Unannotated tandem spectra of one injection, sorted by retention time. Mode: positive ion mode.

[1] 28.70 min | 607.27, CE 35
{"peak_mz": [607.00],
 "RelativeIntensity": [100]}

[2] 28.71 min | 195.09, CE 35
{"peak_mz": [194.75,176.86,134.82,133.95],
 "RelativeIntensity": [100,1,1,1]}

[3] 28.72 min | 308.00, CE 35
{"peak_mz": [307.66,272.13,272.89,248.78,266.84,232.78,279.86,181.93,261.74,233.99],
 "RelativeIntensity": [100,1,1,1,1,1,1,1,1,1]}

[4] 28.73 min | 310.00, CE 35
{"peak_mz": [309.70],
 "RelativeIntensity": [100]}

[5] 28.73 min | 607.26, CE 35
{"peak_mz": [607.03],
 "RelativeIntensity": [100]}

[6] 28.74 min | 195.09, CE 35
{"peak_mz": [194.72,177.88,148.82,152.93],
 "RelativeIntensity": [100,1,1,1]}

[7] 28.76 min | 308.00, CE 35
{"peak_mz": [307.61,289.85,290.88,279.73,272.17,261.80,272.81,248.84,287.10,285.05],
 "RelativeIntensity": [100,1,1,1,1,1,1,1,1,1]}

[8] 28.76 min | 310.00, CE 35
{"peak_mz": [309.68],
 "RelativeIntensity": [100]}

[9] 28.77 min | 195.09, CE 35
{"peak_mz": [194.72,171.82,148.95,150.84],
 "RelativeIntensity": [100,1,1,1]}

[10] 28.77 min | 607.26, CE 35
{"peak_mz": [606.98],
 "RelativeIntensity": [100]}

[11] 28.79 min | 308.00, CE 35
{"peak_mz": [307.66,289.90,290.92,272.88,266.75,263.18,288.98,211.87,263.79,261.73],
 "RelativeIntensity": [100,1,1,1,1,1,1,1,1,1]}

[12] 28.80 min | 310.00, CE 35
{"peak_mz": [309.63,291.69,263.72,292.70,252.00,290.00,231.94,274.08,238.81,264.94],
 "RelativeIntensity": [100,1,1,1,1,1,1,1,1,1]}

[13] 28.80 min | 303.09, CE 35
{"peak_mz": [302.77,284.79],
 "RelativeIntensity": [100,1]}

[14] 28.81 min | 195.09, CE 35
{"peak_mz": [136.82,176.84,106.86,152.89],
 "RelativeIntensity": [100,43,35,15]}

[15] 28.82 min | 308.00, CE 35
{"peak_mz": [307.71],
 "RelativeIntensity": [100]}

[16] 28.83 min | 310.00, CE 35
{"peak_mz": [309.70],
 "RelativeIntensity": [100]}

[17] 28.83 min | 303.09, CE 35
{"peak_mz": [302.80],
 "RelativeIntensity": [100]}

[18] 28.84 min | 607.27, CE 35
{"peak_mz": [607.03],
 "RelativeIntensity": [100]}

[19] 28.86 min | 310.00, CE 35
{"peak_mz": [309.63,291.88,292.81,267.74,289.26,251.90,259.07,265.18,193.98,281.92],
 "RelativeIntensity": [100,1,1,1,1,1,1,1,1,1]}

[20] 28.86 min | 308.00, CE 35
{"peak_mz": [307.65,290.77,266.77,262.80,279.79,272.78,235.95,233.87,280.78,298.87],
 "RelativeIntensity": [100,1,1,1,1,1,1,1,1,1]}

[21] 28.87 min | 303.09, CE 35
{"peak_mz": [302.82],
 "RelativeIntensity": [100]}

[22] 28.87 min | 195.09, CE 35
{"peak_mz": [194.70,152.84,166.81,136.83],
 "RelativeIntensity": [100,1,1,1]}

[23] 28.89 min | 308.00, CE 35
{"peak_mz": [307.63,289.88,290.84,271.75,279.72,262.84,286.84,298.80,287.93,248.76],
 "RelativeIntensity": [100,1,1,1,1,1,1,1,1,1]}

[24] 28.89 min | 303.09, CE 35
{"peak_mz": [302.76],
 "RelativeIntensity": [100]}

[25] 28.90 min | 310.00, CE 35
{"peak_mz": [309.66],
 "RelativeIntensity": [100]}

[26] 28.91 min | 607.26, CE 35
{"peak_mz": [607.03],
 "RelativeIntensity": [100]}

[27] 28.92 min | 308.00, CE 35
{"peak_mz": [307.67],
 "RelativeIntensity": [100]}

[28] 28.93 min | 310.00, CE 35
{"peak_mz": [309.62,291.94,263.75,268.75,292.83,250.89,212.95,264.76,287.01,288.32],
 "RelativeIntensity": [100,1,1,1,1,1,1,1,1,1]}

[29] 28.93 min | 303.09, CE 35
{"peak_mz": [302.83],
 "RelativeIntensity": [100]}

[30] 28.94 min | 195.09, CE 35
{"peak_mz": [194.71,176.93],
 "RelativeIntensity": [100,1]}

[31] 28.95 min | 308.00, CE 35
{"peak_mz": [307.67],
 "RelativeIntensity": [100]}

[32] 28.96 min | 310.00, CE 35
{"peak_mz": [309.67],
 "RelativeIntensity": [100]}

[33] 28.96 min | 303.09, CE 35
{"peak_mz": [302.76,284.70],
 "RelativeIntensity": [100,1]}

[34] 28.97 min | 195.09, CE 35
{"peak_mz": [194.69,177.10,106.93],
 "RelativeIntensity": [100,1,1]}

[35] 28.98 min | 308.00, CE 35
{"peak_mz": [307.63,290.91,289.81,272.71,287.04,266.71,218.98,249.85,259.75,225.05],
 "RelativeIntensity": [100,1,1,1,1,1,1,1,1,1]}

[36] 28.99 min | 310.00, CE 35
{"peak_mz": [309.70,291.79],
 "RelativeIntensity": [100,1]}

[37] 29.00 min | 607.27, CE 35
{"peak_mz": [607.10],
 "RelativeIntensity": [100]}

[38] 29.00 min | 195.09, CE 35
{"peak_mz": [194.69],
 "RelativeIntensity": [100]}

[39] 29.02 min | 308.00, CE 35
{"peak_mz": [307.65,290.85,289.83,265.71,248.89,178.91,289.17,280.21,218.87],
 "RelativeIntensity": [100,1,1,1,1,1,1,1,1]}

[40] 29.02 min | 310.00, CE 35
{"peak_mz": [309.66,291.91,293.02,282.04,280.00,252.01,291.30,289.74,163.90,277.84],
 "RelativeIntensity": [100,1,1,1,1,1,1,1,1,1]}

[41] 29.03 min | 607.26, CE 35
{"peak_mz": [607.00],
 "RelativeIntensity": [100]}

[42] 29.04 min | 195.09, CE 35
{"peak_mz": [194.73,176.91,136.84,185.10],
 "RelativeIntensity": [100,1,1,1]}

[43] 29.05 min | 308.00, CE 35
{"peak_mz": [307.69],
 "RelativeIntensity": [100]}

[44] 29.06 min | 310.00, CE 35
{"peak_mz": [309.61,267.71,291.80,292.73,274.27,264.76,217.96,251.82,250.78,300.88],
 "RelativeIntensity": [100,1,1,1,1,1,1,1,1,1]}

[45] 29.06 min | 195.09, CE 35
{"peak_mz": [194.71,176.79,132.90,148.98],
 "RelativeIntensity": [100,1,1,1]}

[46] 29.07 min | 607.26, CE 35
{"peak_mz": [607.13],
 "RelativeIntensity": [100]}

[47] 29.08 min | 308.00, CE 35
{"peak_mz": [307.66,265.73],
 "RelativeIntensity": [100,1]}

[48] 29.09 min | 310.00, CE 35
{"peak_mz": [309.61,291.84,292.74,263.77,273.81,215.85,268.92,304.24,262.27,225.12],
 "RelativeIntensity": [100,1,1,1,1,1,1,1,1,1]}

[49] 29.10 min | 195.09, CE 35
{"peak_mz": [194.71],
 "RelativeIntensity": [100]}

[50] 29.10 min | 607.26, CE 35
{"peak_mz": [607.03],
 "RelativeIntensity": [100]}

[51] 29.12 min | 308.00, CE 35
{"peak_mz": [307.62,289.83,290.70,266.71,95.05,295.95,262.84,221.09,281.89,244.72],
 "RelativeIntensity": [100,1,1,1,1,1,1,1,1,1]}

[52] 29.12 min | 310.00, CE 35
{"peak_mz": [309.60,291.87,292.83,265.02,290.06,222.95,274.15,250.05,281.88,251.93],
 "RelativeIntensity": [100,1,1,1,1,1,1,1,1,1]}

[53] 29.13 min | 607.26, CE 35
{"peak_mz": [606.99],
 "RelativeIntensity": [100]}

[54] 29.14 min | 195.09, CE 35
{"peak_mz": [194.70,176.98,186.93,192.96],
 "RelativeIntensity": [100,1,1,1]}

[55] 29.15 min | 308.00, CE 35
{"peak_mz": [307.67],
 "RelativeIntensity": [100]}

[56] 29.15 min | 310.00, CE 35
{"peak_mz": [309.62,291.90,292.88,263.79,281.88,264.92,256.09,273.76,233.84,236.06],
 "RelativeIntensity": [100,1,1,1,1,1,1,1,1,1]}

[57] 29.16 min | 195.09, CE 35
{"peak_mz": [194.69,137.03,148.85],
 "RelativeIntensity": [100,1,1]}

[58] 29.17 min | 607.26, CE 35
{"peak_mz": [607.06],
 "RelativeIntensity": [100]}

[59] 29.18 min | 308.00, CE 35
{"peak_mz": [307.68],
 "RelativeIntensity": [100]}

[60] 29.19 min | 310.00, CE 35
{"peak_mz": [309.67],
 "RelativeIntensity": [100]}

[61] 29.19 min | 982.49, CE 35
{"peak_mz": [618.56,456.65,486.38,617.61,963.78,455.97,801.68,324.71,640.24,964.63],
 "RelativeIntensity": [100,37,37,35,32,30,16,16,14,13]}

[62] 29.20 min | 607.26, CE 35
{"peak_mz": [607.00],
 "RelativeIntensity": [100]}

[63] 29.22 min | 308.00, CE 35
{"peak_mz": [307.66,289.72,290.92,248.77,272.73,279.71,261.77,242.73,262.86,271.77],
 "RelativeIntensity": [100,1,1,1,1,1,1,1,1,1]}

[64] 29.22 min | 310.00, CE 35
{"peak_mz": [309.63,291.73,267.71,263.79,281.82,268.81,298.14,278.87,295.89,264.93],
 "RelativeIntensity": [100,1,1,1,1,1,1,1,1,1]}

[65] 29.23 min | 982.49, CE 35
{"peak_mz": [618.45,456.53,963.90,455.82,486.59,963.18,485.87,617.44,294.63,802.49],
 "RelativeIntensity": [100,46,33,29,24,17,15,14,14,10]}

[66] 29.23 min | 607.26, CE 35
{"peak_mz": [607.01],
 "RelativeIntensity": [100]}

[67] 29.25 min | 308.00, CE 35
{"peak_mz": [307.65,265.71,289.73,290.69,262.94,168.86,271.79,270.05,280.72,277.80],
 "RelativeIntensity": [100,1,1,1,1,1,1,1,1,1]}

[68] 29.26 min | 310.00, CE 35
{"peak_mz": [309.61,291.77,291.09,251.98,294.99,281.77,293.16,194.87,306.72,268.83],
 "RelativeIntensity": [100,1,1,1,1,1,1,1,1,1]}

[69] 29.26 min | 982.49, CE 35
{"peak_mz": [618.51,486.46,456.66,964.12,456.05,963.36,802.00,507.92,640.65,639.49],
 "RelativeIntensity": [100,48,41,31,26,22,12,10,10,8]}

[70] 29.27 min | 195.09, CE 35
{"peak_mz": [194.73,181.85,158.84,171.80,106.88,177.03],
 "RelativeIntensity": [100,1,1,1,1,1]}

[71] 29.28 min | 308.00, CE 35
{"peak_mz": [289.74,290.93,248.72,272.76,218.76,197.10,266.76],
 "RelativeIntensity": [100,62,52,32,9,9,8]}

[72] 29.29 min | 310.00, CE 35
{"peak_mz": [291.96,263.81,292.79,251.02,251.90,272.26,281.76,282.72,273.87,289.02],
 "RelativeIntensity": [100,47,32,31,16,15,13,8,8,8]}

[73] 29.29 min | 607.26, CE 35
{"peak_mz": [607.05],
 "RelativeIntensity": [100]}

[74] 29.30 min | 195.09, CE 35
{"peak_mz": [181.07,158.84],
 "RelativeIntensity": [100,40]}

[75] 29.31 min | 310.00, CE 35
{"peak_mz": [309.62,291.94,263.83,291.27,292.80,271.13,249.96,274.04,183.80,250.98],
 "RelativeIntensity": [100,1,1,1,1,1,1,1,1,1]}

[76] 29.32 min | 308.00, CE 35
{"peak_mz": [289.81,265.72,290.75,272.20,261.71,248.17,266.83,138.86,264.71],
 "RelativeIntensity": [100,44,39,13,11,9,9,7,5]}

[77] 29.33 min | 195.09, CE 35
{"peak_mz": [194.73,176.99],
 "RelativeIntensity": [100,1]}

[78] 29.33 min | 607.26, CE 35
{"peak_mz": [607.00],
 "RelativeIntensity": [100]}

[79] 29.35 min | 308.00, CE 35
{"peak_mz": [307.62,289.74,290.35,290.96,272.99,272.17,237.10,280.02,204.08,173.91],
 "RelativeIntensity": [100,1,1,1,1,1,1,1,1,1]}

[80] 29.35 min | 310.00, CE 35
{"peak_mz": [309.64,291.96,291.29,263.74,292.95,268.71,224.79,273.72,287.16,141.95],
 "RelativeIntensity": [100,1,1,1,1,1,1,1,1,1]}

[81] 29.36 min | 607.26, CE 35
{"peak_mz": [606.96],
 "RelativeIntensity": [100]}

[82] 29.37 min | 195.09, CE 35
{"peak_mz": [194.71,142.86,148.85],
 "RelativeIntensity": [100,1,1]}

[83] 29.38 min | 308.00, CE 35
{"peak_mz": [307.62,289.73,265.70,290.87,294.30,233.95,272.78,272.05,239.84,248.93],
 "RelativeIntensity": [100,1,1,1,1,1,1,1,1,1]}

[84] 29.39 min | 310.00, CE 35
{"peak_mz": [309.60,291.83,263.72,292.69,282.10,134.00],
 "RelativeIntensity": [100,1,1,1,1,1]}

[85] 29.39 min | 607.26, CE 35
{"peak_mz": [607.02],
 "RelativeIntensity": [100]}

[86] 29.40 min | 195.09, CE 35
{"peak_mz": [194.72,176.90],
 "RelativeIntensity": [100,1]}

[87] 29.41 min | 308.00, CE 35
{"peak_mz": [307.62,289.94,265.71,289.31,243.77,248.91,279.79,168.91,271.83,166.01],
 "RelativeIntensity": [100,1,1,1,1,1,1,1,1,1]}

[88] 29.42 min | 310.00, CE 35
{"peak_mz": [309.67],
 "RelativeIntensity": [100]}

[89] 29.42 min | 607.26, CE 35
{"peak_mz": [607.06],
 "RelativeIntensity": [100]}

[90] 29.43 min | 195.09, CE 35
{"peak_mz": [194.70],
 "RelativeIntensity": [100]}

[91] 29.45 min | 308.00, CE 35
{"peak_mz": [307.66,290.77,289.80,247.78,255.00,262.82,181.86,269.03,251.79,248.75],
 "RelativeIntensity": [100,1,1,1,1,1,1,1,1,1]}

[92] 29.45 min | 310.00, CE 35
{"peak_mz": [309.64,291.75,292.81,263.79,289.74,281.88,206.93,282.77,293.93,301.82],
 "RelativeIntensity": [100,1,1,1,1,1,1,1,1,1]}

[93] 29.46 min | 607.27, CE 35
{"peak_mz": [606.98],
 "RelativeIntensity": [100]}

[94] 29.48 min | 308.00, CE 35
{"peak_mz": [307.63,290.90,290.24,299.22,280.85,288.05,247.85,196.88,280.07,122.88],
 "RelativeIntensity": [100,1,1,1,1,1,1,1,1,1]}

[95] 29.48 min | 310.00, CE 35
{"peak_mz": [309.63,291.82,268.83,199.85,264.87,189.94,281.86,274.04,264.11,275.07],
 "RelativeIntensity": [100,1,1,1,1,1,1,1,1,1]}

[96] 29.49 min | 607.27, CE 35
{"peak_mz": [607.06],
 "RelativeIntensity": [100]}

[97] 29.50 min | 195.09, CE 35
{"peak_mz": [194.70,176.78],
 "RelativeIntensity": [100,1]}

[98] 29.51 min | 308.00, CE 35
{"peak_mz": [289.85,290.76,289.19,271.76,272.74,247.94,279.77,244.81,248.84,174.87],
 "RelativeIntensity": [100,64,35,17,16,15,12,12,12,11]}

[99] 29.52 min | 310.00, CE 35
{"peak_mz": [309.65,293.08,225.99,250.81,251.91,112.85,285.87,294.77,281.82,256.76],
 "RelativeIntensity": [100,1,1,1,1,1,1,1,1,1]}

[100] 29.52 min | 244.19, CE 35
{"peak_mz": [225.85],
 "RelativeIntensity": [100]}

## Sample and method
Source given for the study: Solanum lycopersicum
Acquired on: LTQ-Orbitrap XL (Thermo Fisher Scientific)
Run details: cultivar: Micro-Tom; organism: Solanum lycopersicum; ecotype: Micro-Tom; dev stage: stage 4 fruit; tissue: fruit
Project: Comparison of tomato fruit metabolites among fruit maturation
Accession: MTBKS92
